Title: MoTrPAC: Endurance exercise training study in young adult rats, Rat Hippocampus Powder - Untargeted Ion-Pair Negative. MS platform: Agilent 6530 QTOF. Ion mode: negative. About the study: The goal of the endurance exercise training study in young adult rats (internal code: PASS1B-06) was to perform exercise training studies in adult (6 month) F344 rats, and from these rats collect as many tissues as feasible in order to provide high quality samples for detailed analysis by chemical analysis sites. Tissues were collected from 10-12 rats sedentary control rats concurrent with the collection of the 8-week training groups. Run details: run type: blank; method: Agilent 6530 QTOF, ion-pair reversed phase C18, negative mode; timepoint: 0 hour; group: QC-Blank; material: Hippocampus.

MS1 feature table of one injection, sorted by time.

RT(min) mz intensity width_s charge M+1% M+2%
16.06 811.676 1.3e3 6 - - -
16.06 668.222 1.2e3 7 - - -
16.06 778.595 1.2e3 6 - - -
16.06 1089.983 8.8e2 35 - - -
16.07 671.197 1.7e3 4 - - -
16.07 700.435 1.6e3 5 - - -
16.07 697.461 1.3e3 5 - - -
16.07 923.863 1.2e3 11 1 73 -
16.07 680.423 7.5e2 8 - - -
16.09 589.194 1.9e3 9 - - -
16.11 505.219 9.1e2 8 - - -
16.11 665.246 7.3e2 6 - - -
16.14 669.457 1.2e3 11 - - -
16.16 732.454 1.2e3 8 - - -
16.16 225.995 8.7e2 6 - - -
16.17 670.462 9.5e2 7 - - -
16.17 492.324 9.5e2 10 - - -
16.17 912.761 8.8e2 26 - - -
16.19 451.203 1.3e3 6 - - -
16.19 533.206 1.1e3 7 - - -
16.19 449.233 1.0e3 6 - - -
16.19 527.259 8.4e2 12 - - -
16.19 746.615 8.4e2 19 - - -
16.19 611.546 7.0e2 5 - - -
16.21 352.244 1.6e3 5 - - -
16.21 585.487 9.7e2 5 - - -
16.21 470.032 7.3e2 7 - - -
16.22 448.229 1.8e3 10 - - -
16.22 339.203 1.5e3 16 - - -
16.22 714.788 1.1e3 21 - - -
16.22 835.049 9.8e2 59 - - -
16.22 768.923 8.0e2 34 - - -
16.26 565.904 9.9e2 46 - - -
16.26 526.458 8.4e2 12 - - -
16.27 484.278 1.2e3 11 - - -
16.29 269.248 1.5e3 13 - - -
16.29 726.936 7.7e2 63 - - -
16.31 804.967 8.2e2 9 - - -
16.31 459.325 8.0e2 4 - - -
16.31 590.393 7.3e2 23 - - -
16.31 354.227 6.9e2 21 - - -
16.32 720.989 9.8e2 29 - - -
16.32 568.319 9.2e2 12 - - -
16.32 869.274 8.2e2 19 - - -
16.34 812.001 1.3e3 13 - - -
16.34 395.950 1.1e3 85 - - -
16.34 866.595 7.8e2 7 - - -
16.34 1124.006 7.0e2 8 - - -
16.36 675.022 1.4e3 61 - - -
16.36 470.032 8.8e2 31 - - -
16.36 1151.911 8.4e2 84 - - -
16.36 706.545 6.8e2 10 - - -
16.37 506.243 1.6e3 7 - - -
16.37 723.963 1.1e3 31 - - -
16.37 391.293 1.1e3 7 - - -
16.37 568.878 8.9e2 54 - - -
16.37 580.116 8.3e2 13 - - -
16.37 449.945 7.2e2 15 - - -
16.39 492.320 1.8e3 16 1 48 -
16.39 132.924 1.4e3 13 - - -
16.39 774.875 7.9e2 12 - - -
16.39 543.393 7.3e2 11 - - -
16.41 443.248 1.9e3 7 - - -
16.41 783.085 1.1e3 24 - - -
16.41 468.287 1.1e3 11 - - -
16.41 650.882 9.7e2 51 - - -
16.41 771.899 8.5e2 38 - - -
16.41 757.026 6.9e2 25 - - -
16.42 444.251 1.2e3 4 - - -
16.42 913.584 1.1e3 6 1 63 -
16.42 489.350 7.9e2 7 - - -
16.42 743.813 7.4e2 93 - - -
16.44 480.926 1.4e3 34 - - -
16.44 400.326 8.9e2 9 - - -
16.44 393.172 8.4e2 27 - - -
16.44 126.988 6.9e2 5 - - -
16.46 283.264 1.8e3 11 - - -
16.46 467.287 1.8e3 10 - - -
16.46 496.323 1.2e3 8 - - -
16.46 729.920 7.6e2 7 - - -
16.46 382.130 7.3e2 21 - - -
16.47 847.566 1.8e3 12 - - -
16.47 828.790 9.8e2 9 - - -
16.47 352.246 9.6e2 46 - - -
16.47 706.553 8.5e2 22 - - -
16.47 654.578 7.5e2 10 - - -
16.49 1160.943 7.6e2 100 - - -
16.49 722.961 6.9e2 8 - - -
16.51 937.574 1.7e3 6 1 60 -
16.51 954.252 1.5e3 23 - - -
16.52 494.330 2.0e3 10 - - -
16.52 351.252 1.0e3 22 - - -
16.52 417.323 9.7e2 6 - - -
16.52 719.987 7.1e2 23 - - -
16.52 363.250 6.8e2 15 - - -
16.56 748.486 1.5e3 10 - - -
16.56 685.490 1.1e3 9 - - -
16.56 495.140 8.4e2 36 - - -
16.57 925.582 6.8e2 9 1 76 -
16.59 716.458 1.1e3 8 - - -
16.59 573.316 7.4e2 10 - - -
16.60 492.320 1.9e3 7 1 51 -
16.60 847.953 7.9e2 28 - - -
16.62 459.328 1.9e3 10 - - -
16.62 572.311 1.2e3 13 - - -
16.62 349.985 7.4e2 7 - - -
16.62 399.326 7.1e2 10 - - -
16.64 847.557 1.7e3 15 - - -
16.64 604.918 1.2e3 39 - - -
16.64 568.314 8.9e2 17 - - -
16.64 793.581 7.6e2 13 - - -
16.64 880.632 6.9e2 16 - - -
16.65 483.902 1.0e3 22 - - -
16.65 528.475 7.9e2 17 - - -
16.65 912.765 7.6e2 14 - - -
16.65 888.576 7.3e2 8 - - -
16.67 398.923 8.1e2 34 - - -
16.67 1005.004 6.9e2 18 - - -
16.69 223.020 1.2e3 15 - - -
16.69 848.566 8.0e2 27 - - -
16.70 747.568 1.1e3 23 1 61 -
16.70 653.857 1.0e3 75 - - -
16.70 796.554 7.2e2 13 - - -
16.70 368.240 7.2e2 12 - - -
16.72 365.267 8.2e2 15 - - -
16.72 774.872 7.0e2 22 - - -
16.74 1124.204 1.2e3 17 - - -
16.74 869.278 7.9e2 5 - - -
16.74 807.016 7.8e2 11 - - -
16.74 794.583 7.5e2 16 - - -
16.75 558.296 8.7e2 47 - - -
16.75 388.029 7.8e2 39 - - -
16.77 590.393 1.1e3 7 - - -
16.79 884.597 1.0e3 10 1 67 -
16.79 347.011 9.3e2 57 - - -
16.79 920.027 7.6e2 41 - - -
16.79 828.790 7.1e2 37 - - -
16.79 358.197 7.1e2 5 - - -
16.80 734.615 8.1e2 8 - - -
16.80 886.577 7.9e2 61 - - -
16.80 132.923 7.4e2 8 - - -
16.80 758.588 7.4e2 8 - - -
16.80 904.529 7.4e2 23 - - -
16.82 665.093 9.9e2 14 - - -
16.82 473.007 9.5e2 40 - - -
16.82 542.313 9.0e2 11 - - -
16.82 758.577 7.9e2 9 - - -
16.82 704.568 7.3e2 19 - - -
16.84 821.565 1.1e3 49 - - -
16.84 1124.220 8.7e2 11 - - -
16.84 768.924 8.6e2 42 - - -
16.84 808.939 7.6e2 13 - - -
16.84 820.636 7.5e2 17 - - -
16.84 570.330 7.2e2 23 - - -
16.85 804.636 1.9e3 19 - - -
16.85 626.548 1.7e3 19 - - -
16.85 812.595 1.0e3 42 - - -
16.89 484.277 1.4e3 20 - - -
16.89 706.545 8.4e2 15 - - -
16.89 906.011 8.3e2 46 - - -
16.89 552.037 7.1e2 8 - - -
16.90 997.740 1.2e3 23 - - -
16.90 298.155 8.4e2 27 - - -
16.90 729.910 7.7e2 43 - - -
16.90 719.986 6.9e2 6 - - -
16.92 824.606 1.6e3 44 - - -
16.92 618.307 7.7e2 6 - - -
16.92 810.916 6.9e2 20 - - -
16.94 382.130 8.4e2 15 - - -
16.95 337.233 1.1e3 14 - - -
16.95 701.593 8.9e2 6 - - -
16.95 744.600 8.3e2 15 - - -
16.95 796.564 7.1e2 13 - - -
16.99 697.484 6.9e2 14 - - -
16.99 758.575 6.9e2 27 - - -
17.00 704.579 9.3e2 16 - - -
17.00 840.580 9.2e2 32 - - -
17.00 1070.804 7.9e2 7 - - -
17.00 1101.494 6.9e2 20 - - -
17.02 617.225 1.7e3 10 - - -
17.02 538.197 1.6e3 10 - - -
17.02 756.502 1.2e3 7 - - -
17.02 1021.496 1.1e3 35 - - -
17.02 803.620 9.3e2 8 - - -
17.02 623.177 8.3e2 4 - - -
17.02 813.595 8.1e2 8 - - -
17.04 611.278 1.9e3 8 - - -
17.04 1029.877 1.7e3 9 1 84 46
17.04 895.772 1.3e3 6 - - -
17.04 696.253 1.2e3 9 - - -
17.04 753.525 1.1e3 6 - - -
17.04 705.177 1.0e3 6 - - -
17.04 699.228 9.5e2 5 - - -
17.04 281.247 7.2e2 11 - - -
17.04 1011.864 7.1e2 6 - - -
17.05 312.170 1.7e3 3 - - -
17.05 1029.872 1.4e3 11 1 103 56
17.05 465.174 1.3e3 12 - - -
17.05 620.200 1.3e3 9 - - -
17.05 561.487 1.0e3 9 - - -
